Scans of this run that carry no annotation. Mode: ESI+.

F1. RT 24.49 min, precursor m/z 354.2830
337.3289:33 309.2596:5 267.0636:8 175.0585:74 103.0895:100

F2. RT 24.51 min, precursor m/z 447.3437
431.1163:100 430.2171:10 429.2869:24 402.3254:4 391.1520:6 387.2122:5 307.1960:17 294.2662:13 289.1092:57 141.0504:40

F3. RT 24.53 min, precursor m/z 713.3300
696.5061:6 695.5508:24 683.3906:4 670.5304:6 668.5874:8 655.4221:100 654.5459:31 653.5409:14 650.5377:6 632.5289:5 625.6050:5 615.6160:13 572.4397:14 429.1982:5 370.3371:14 369.1865:5 184.1347:5

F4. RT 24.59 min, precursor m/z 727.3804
709.4459:5 669.4135:80 668.7405:6 667.5403:6 654.4193:100 653.3660:18 629.6567:11 370.1906:8 369.1675:10

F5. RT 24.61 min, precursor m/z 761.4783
743.4666:9 716.4700:100 698.4778:74 660.3945:12 642.4097:6 589.6036:5 576.6125:10 548.3650:7 410.1684:8 207.0828:7 184.9782:5 184.0169:34

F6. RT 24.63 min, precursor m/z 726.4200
621.2997:6 543.4987:8 542.4929:5 447.1671:33 369.1803:100 184.0722:28 181.0245:10

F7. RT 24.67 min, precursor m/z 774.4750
757.5485:9 756.5614:100 742.6152:8 738.5389:12 731.6804:4 718.5278:6 717.4368:4 716.4166:13 715.5885:9 714.6230:5 713.8358:4 676.7028:8 653.4742:11 633.6099:19 589.5890:39 536.2996:5 534.4873:4 411.3635:7 390.3836:11 339.4119:5 184.0833:23

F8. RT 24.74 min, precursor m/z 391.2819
373.2545:11 279.1112:100 261.0642:25 167.0457:22 148.9907:99 113.0836:32

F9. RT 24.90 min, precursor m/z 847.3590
209.0504:9 195.0346:19 185.0754:11 184.0720:100 116.9672:14

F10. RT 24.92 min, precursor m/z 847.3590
830.6372:6 829.6255:80 828.6680:16 815.6351:49 814.7314:15 811.7578:13 811.1273:7 803.6271:4 797.7312:20 796.7203:9 789.6637:8 788.6874:7 787.7294:17 779.7185:11 760.5692:5 729.5779:26 728.6271:15 706.4971:9 675.5686:23 674.6066:10 662.7052:31 661.7326:4 653.3280:100 651.7992:4 641.2403:9 606.5594:8 565.3412:6 447.1993:12 383.2484:4 369.2050:22 209.0821:18 195.0198:44 183.9916:17

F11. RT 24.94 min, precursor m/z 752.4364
735.5454:6 734.5018:20 707.5236:12 693.5775:5 689.4305:5 654.4307:8 653.3818:100 611.5143:9 392.3173:10 389.3410:5 369.2201:9 364.1993:6

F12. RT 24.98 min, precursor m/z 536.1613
415.0343:45 359.0264:15 344.9742:22 341.0160:11 326.9638:5 299.0601:100 281.0496:76 239.0936:5 223.0623:10 221.0830:12 167.0543:12 149.0440:56 104.1065:11

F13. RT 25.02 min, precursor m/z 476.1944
459.1584:100 458.1846:14 443.1232:8 413.2018:5 371.0785:5 369.0779:27 221.0954:7

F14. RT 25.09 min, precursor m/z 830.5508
813.4343:5 812.5640:100 794.5751:25 690.4756:40 689.6102:14 674.5262:7 672.4912:7 671.7321:4 645.6581:10 184.0126:16

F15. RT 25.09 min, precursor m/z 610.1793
418.9929:8 415.0338:9 400.9823:13 355.0675:100 344.9741:7 299.0598:21 285.0078:40 281.0495:17 266.9976:6 239.0932:13 221.0827:31 184.0718:7 167.0543:4 149.0439:18

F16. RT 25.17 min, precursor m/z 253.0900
235.1482:100 225.2183:4 217.1382:28 210.9329:95 197.1346:9 194.9897:67 193.0746:19 169.0089:9 151.1240:9 133.0517:4 125.0383:5 123.1227:7 111.1285:4 99.0475:5 59.0784:33

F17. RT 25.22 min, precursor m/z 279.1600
261.1675:29 243.2297:6 221.0658:5 219.2311:5 205.0266:100 167.0857:5 148.9924:21

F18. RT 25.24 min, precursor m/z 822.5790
805.5890:4 804.6553:52 790.7184:23 786.6149:14 772.7328:48 763.6938:4 754.7020:23 704.5337:15 681.5895:7 650.5138:100 637.5387:15 184.0491:8

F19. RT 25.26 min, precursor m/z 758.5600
740.5787:11 699.6782:16 698.7483:5 575.7698:5 573.5165:9 504.2177:5 503.1285:39 429.1302:18 415.1653:5 341.1045:7 282.1454:5 281.0568:36 184.0356:100

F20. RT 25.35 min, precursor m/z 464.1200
446.3680:61 445.3648:100 417.3668:5 404.3574:4 310.3066:7 292.2981:12 179.0692:7 177.0899:8 139.0740:5 100.1115:9

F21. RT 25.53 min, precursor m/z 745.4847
728.5927:5 727.5911:11 700.4108:100 647.6145:5 644.3461:100 604.6068:13 588.2497:30 532.1584:28 508.3181:4 410.1140:27 191.0309:59 184.0338:5

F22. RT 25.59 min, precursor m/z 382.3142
364.3307:5 323.2923:6 103.0748:100

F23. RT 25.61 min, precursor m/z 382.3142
365.3653:7 364.3163:44 346.2553:4 340.2194:4 337.2428:28 336.2359:5 322.3185:4 319.3462:5 175.0514:58 103.0425:100

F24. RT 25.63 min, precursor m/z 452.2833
435.4145:22 434.3617:33 433.3177:5 417.4044:4 416.2127:4 407.2936:100 393.3692:4 392.3174:5 389.4102:10 258.3005:13

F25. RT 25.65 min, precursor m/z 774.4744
757.6113:5 756.6321:100 755.5889:8 742.6079:6 738.6492:6 731.6644:6 730.6456:6 729.5909:5 676.6836:8 674.5542:43 633.6857:20 589.5927:26 390.4301:10 184.0392:22

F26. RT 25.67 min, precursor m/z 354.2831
337.2286:40 336.2381:9 309.1841:5 266.9826:4 175.0770:77 103.0546:100

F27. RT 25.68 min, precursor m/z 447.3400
411.9139:12 361.0256:34 350.9609:14 343.0132:29 287.1009:12 235.9978:10 225.9236:11 149.0433:18 149.0224:100 94.8700:11

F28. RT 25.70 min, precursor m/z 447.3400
431.0552:96 429.3821:31 402.3069:10 389.3649:7 387.2888:6 384.2336:7 342.8373:7 307.1756:29 289.1380:100 148.9989:5 141.0438:61

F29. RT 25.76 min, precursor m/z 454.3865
437.3089:7 436.3188:9 409.2807:19 391.2373:65 135.0003:100 95.0887:7

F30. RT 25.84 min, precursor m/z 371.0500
355.0815:54 353.1552:22 329.0005:100 311.1595:7 295.0459:11 259.1485:23 241.1248:8 194.9604:21 146.9714:7 128.9835:5

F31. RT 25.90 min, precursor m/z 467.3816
467.3774:6 449.3200:8 393.2948:13 313.3276:32 312.3245:6 295.3171:100 294.3134:20 109.1006:11

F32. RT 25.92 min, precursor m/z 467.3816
450.2137:11 449.2941:100 424.3935:5 422.3160:9 409.2326:4 407.1934:7 313.3349:21 295.3437:4 151.0385:4

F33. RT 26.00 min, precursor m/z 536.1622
415.0341:44 359.0263:15 344.9742:22 341.0158:10 326.9640:5 299.0600:100 281.0495:72 239.0932:6 223.0619:10 221.0827:12 167.0542:12 149.0439:52

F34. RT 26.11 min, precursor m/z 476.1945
459.1162:100 457.4775:6 443.2541:10 413.3576:5 371.1116:7 369.1569:28 221.0460:5

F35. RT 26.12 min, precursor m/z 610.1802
418.9925:7 415.0344:10 400.9822:12 355.0676:100 344.9742:5 311.2930:5 299.0601:17 285.0080:28 281.0494:14 266.9967:4 239.0932:12 221.0828:27 184.0724:4 149.0440:16

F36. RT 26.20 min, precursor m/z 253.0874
235.1137:100 225.1109:7 217.1888:22 210.9325:59 207.2338:11 197.0410:4 195.0004:40 192.9916:17 189.1622:4 177.1194:5

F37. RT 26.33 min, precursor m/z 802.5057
785.7178:17 784.5760:93 770.6458:13 767.6432:6 766.6996:17 759.6738:8 759.0133:4 752.5770:7 746.4418:4 744.7341:21 743.7013:15 742.7600:12 741.9832:12 729.0449:4 726.7338:6 721.7198:4 716.8109:6 715.5833:5 714.5225:6 711.9124:5 709.3682:6 704.6379:17 696.7205:4 678.6648:5 662.6356:7 661.6506:33 646.5741:4 644.5627:4 630.5989:6 617.5967:100 603.6838:15 503.3325:8 495.5563:7 439.3113:7 346.0067:5 184.0822:19

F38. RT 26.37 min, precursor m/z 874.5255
856.7023:100 842.7914:8 838.7349:19 824.6660:15 820.5660:5 815.7302:9 814.5345:4 787.5591:32 786.4755:5 756.6232:12 754.5913:7 734.6393:4 733.6639:17 718.5896:6 689.6760:91 688.7185:4 682.4265:5 674.4960:6 601.6067:5 575.6161:6 184.0580:5

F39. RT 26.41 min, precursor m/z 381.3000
381.3019:32 364.2652:12 363.2925:100 345.3351:10 336.2627:11 335.2913:9 325.3445:8 321.1946:25 307.2262:5 269.1938:9 267.1877:6 209.0830:5 137.1583:4

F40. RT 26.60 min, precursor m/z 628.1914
611.3239:20 610.2780:14 593.2836:29 592.3459:5 445.1650:36 389.1949:5 371.0919:100 355.0706:18 342.3333:26 341.3260:82 297.1241:4 241.1439:5 223.0735:37 206.9745:9

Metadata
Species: Mus musculus
Instrument: LTQ Orbitrap Velos
Method: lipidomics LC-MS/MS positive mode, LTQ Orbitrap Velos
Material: lung
Time: 7 days
Data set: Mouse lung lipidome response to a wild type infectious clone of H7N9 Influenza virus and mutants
